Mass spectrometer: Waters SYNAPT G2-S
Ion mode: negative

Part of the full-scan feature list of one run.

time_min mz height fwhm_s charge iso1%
2.92 468.066 1.3e3 5 - -
2.92 279.018 5.8e2 9 - -
2.92 301.166 5.8e2 8 - -
2.92 292.122 5.6e2 9 - -
2.92 347.169 4.7e2 8 - -
2.92 245.340 3.8e2 7 - -
2.92 535.109 3.4e2 15 - -
2.92 245.278 3.3e2 11 - -
2.92 333.192 2.9e2 24 - -
2.92 245.603 2.4e2 9 - -
2.94 113.024 2.6e3 6 - -
2.94 713.081 2.3e3 7 1 34
2.94 201.113 8.5e2 5 - -
2.94 680.070 8.0e2 5 1 27
2.94 463.089 7.6e2 5 - -
2.94 230.140 3.4e2 5 - -
2.94 307.145 2.5e2 10 - -
2.96 307.139 9.2e2 4 - -
2.96 245.579 3.0e2 16 - -
2.96 313.165 2.6e2 15 - -
2.98 256.119 2.9e3 5 - -
2.98 257.013 4.6e2 41 - -
2.98 688.103 4.0e2 5 - -
2.98 301.129 3.1e2 15 - -
2.98 360.147 2.5e2 19 - -
3.00 416.158 1.6e3 4 - -
3.00 155.108 1.5e3 5 - -
3.00 467.062 1.3e3 7 - -
3.00 206.083 1.1e3 4 - -
3.00 427.198 8.1e2 7 - -
3.00 236.097 7.0e2 4 - -
3.00 501.986 2.5e2 45 - -
3.00 395.029 2.3e2 16 - -
3.00 359.123 2.0e2 6 - -
3.02 239.091 2.0e3 7 - -
3.02 285.041 1.0e3 4 - -
3.02 413.147 8.6e2 7 - -
3.02 270.008 4.1e2 26 - -
3.02 213.113 2.4e2 8 - -
3.02 245.378 1.8e2 8 - -
3.03 245.094 2.8e3 4 - -
3.03 303.109 2.4e3 8 - -
3.03 164.035 2.3e3 3 - -
3.03 285.171 1.7e3 3 - -
3.03 319.141 1.2e3 4 - -
3.03 241.108 4.3e2 13 - -
3.03 463.126 2.0e2 6 - -
3.05 617.152 2.4e3 4 - -
3.05 863.171 2.4e3 4 - -
3.05 633.126 6.3e2 8 - -
3.05 318.139 5.8e2 6 - -
3.05 215.130 4.4e2 5 - -
3.05 429.177 3.1e2 6 - -
3.05 245.498 3.0e2 12 - -
3.05 441.176 2.6e2 26 - -
3.07 679.135 1.4e3 4 - -
3.07 257.083 1.3e3 4 - -
3.07 387.106 9.4e2 4 - -
3.07 246.992 9.3e2 22 - -
3.07 397.150 8.8e2 5 - -
3.07 455.099 7.9e2 4 - -
3.07 129.092 7.7e2 5 - -
3.07 287.150 7.2e2 12 - -
3.07 215.093 5.8e2 13 - -
3.07 103.003 5.5e2 5 - -
3.07 584.144 4.7e2 4 - -
3.07 428.044 4.7e2 9 - -
3.07 254.981 3.4e2 17 - -
3.07 331.141 2.7e2 16 - -
3.07 111.008 2.6e2 24 - -
3.07 249.009 2.6e2 7 - -
3.07 101.024 2.3e2 14 - -
3.08 503.085 2.8e3 4 - -
3.08 199.098 2.6e3 4 - -
3.08 218.997 2.6e3 33 1 12
3.08 383.159 1.8e3 4 - -
3.08 407.091 1.3e3 4 - -
3.08 258.135 1.1e3 4 - -
3.08 253.036 1.1e3 8 1 19
3.08 272.023 1.1e3 4 - -
3.08 271.061 8.6e2 4 - -
3.08 403.163 8.5e2 6 - -
3.08 429.157 7.7e2 6 - -
3.08 130.998 3.5e2 15 - -
3.08 524.215 3.2e2 7 - -
3.08 131.036 2.5e2 8 - -
3.10 240.125 1.9e3 5 - -
3.10 289.166 1.7e3 7 1 16
3.10 359.134 1.3e3 5 - -
3.10 456.066 1.0e3 6 - -
3.10 358.129 6.6e2 7 - -
3.10 231.088 5.8e2 6 - -
3.10 177.056 3.3e2 15 - -
3.10 651.127 2.9e2 11 - -
3.10 164.043 2.7e2 14 - -
3.12 433.078 1.7e3 5 - -
3.12 375.129 1.4e3 6 - -
3.12 283.156 8.2e2 4 - -
3.12 209.045 6.5e2 6 - -
3.12 302.057 6.0e2 7 - -
3.12 376.138 5.3e2 7 1 32
3.12 145.014 2.7e2 17 - -
3.12 194.082 2.5e2 12 - -
3.12 237.078 1.7e2 12 - -
3.12 655.151 1.6e2 9 - -
3.15 183.102 2.7e3 8 - -
3.15 404.183 1.9e3 4 - -
3.15 211.061 1.4e3 5 - -
3.15 346.097 9.7e2 14 1 21
3.15 262.111 9.4e2 6 - -
3.15 192.066 4.9e2 6 - -
3.15 269.102 3.9e2 6 - -
3.15 536.131 3.7e2 10 - -
3.16 431.192 1.5e3 6 1 19
3.16 307.139 7.7e2 3 - -
3.16 441.178 3.3e2 20 - -
3.16 362.165 3.1e2 10 - -
3.16 315.180 2.8e2 9 - -
3.16 269.140 2.6e2 11 - -
3.16 225.113 2.1e2 13 - -
3.18 248.093 2.4e3 4 - -
3.18 358.150 1.5e3 4 - -
3.18 363.166 1.3e3 16 1 32
3.18 199.134 1.0e3 4 - -
3.18 243.123 1.0e3 8 - -
3.18 317.161 7.3e2 5 - -
3.18 162.023 4.1e2 17 - -
3.18 319.213 3.7e2 10 - -
3.20 175.025 2.6e3 4 - -
3.20 113.024 2.3e3 4 - -
3.20 403.197 1.7e3 5 1 17
3.20 171.102 1.5e3 4 - -
3.20 273.171 1.4e3 4 - -
3.20 236.093 1.2e3 4 - -
3.20 383.133 1.1e3 4 - -
3.20 128.035 8.7e2 6 - -
3.20 439.160 8.3e2 6 - -
3.20 415.122 7.1e2 4 - -
3.20 256.119 7.0e2 7 - -
3.20 226.108 7.0e2 7 - -
3.20 403.159 4.7e2 10 - -
3.20 389.147 3.9e2 4 - -
3.20 124.007 3.7e2 5 - -
3.20 399.038 3.5e2 7 - -
3.20 167.072 3.3e2 26 - -
3.20 425.145 2.6e2 11 - -
3.20 262.012 1.8e2 12 - -
3.22 303.097 3.2e3 4 - -
3.22 217.144 2.6e3 4 - -
3.22 195.114 2.3e3 3 - -
3.22 186.056 2.0e3 4 - -
3.22 272.055 1.0e3 4 - -
3.22 402.185 6.8e2 4 - -
3.22 380.060 5.9e2 7 - -
3.22 417.214 5.2e2 8 - -
3.22 549.116 4.8e2 3 - -
3.22 433.208 4.2e2 10 - -
3.22 260.151 3.8e2 7 - -
3.22 285.134 3.4e2 7 - -
3.22 376.144 3.3e2 21 - -
3.22 116.050 3.1e2 4 - -
3.22 404.197 2.9e2 12 - -
3.22 547.148 2.4e2 6 - -
3.22 346.157 1.9e2 7 - -
3.22 299.107 1.7e2 9 - -
3.23 347.172 3.0e3 4 1 17
3.23 359.172 2.7e3 3 - -
3.23 240.124 2.0e3 5 1 22
3.23 461.075 8.5e2 4 - -
3.23 595.131 5.5e2 15 - -
3.25 271.156 1.9e3 4 - -
3.25 385.151 9.8e2 8 - -
3.25 213.077 8.6e2 4 - -
3.25 245.094 7.3e2 4 - -
3.25 451.160 6.9e2 3 - -
3.25 193.035 6.5e2 9 - -
3.25 229.109 3.6e2 6 - -
3.25 190.017 3.6e2 14 - -
3.25 341.087 3.0e2 4 - -
3.25 256.029 2.5e2 5 - -
3.25 282.099 1.6e2 21 - -
3.27 303.108 1.7e3 3 - -
3.27 435.223 1.2e3 5 - -
3.27 301.166 5.7e2 4 - -
3.27 335.171 2.5e2 8 - -
3.27 297.134 2.2e2 4 - -
3.28 258.135 2.7e3 6 - -
3.28 389.182 8.1e2 7 - -
3.28 433.117 7.4e2 5 - -
3.28 346.131 6.0e2 8 - -
3.28 415.160 3.9e2 6 - -
3.28 209.082 3.5e2 7 - -
3.28 263.149 3.5e2 8 - -
3.28 322.113 2.4e2 9 - -
3.28 329.070 1.9e2 5 - -
3.30 443.062 3.0e3 6 1 22
3.30 359.135 2.3e3 5 - -
3.30 267.030 1.6e3 5 - -
3.30 418.209 1.4e3 11 - -
3.30 508.223 9.0e2 7 - -
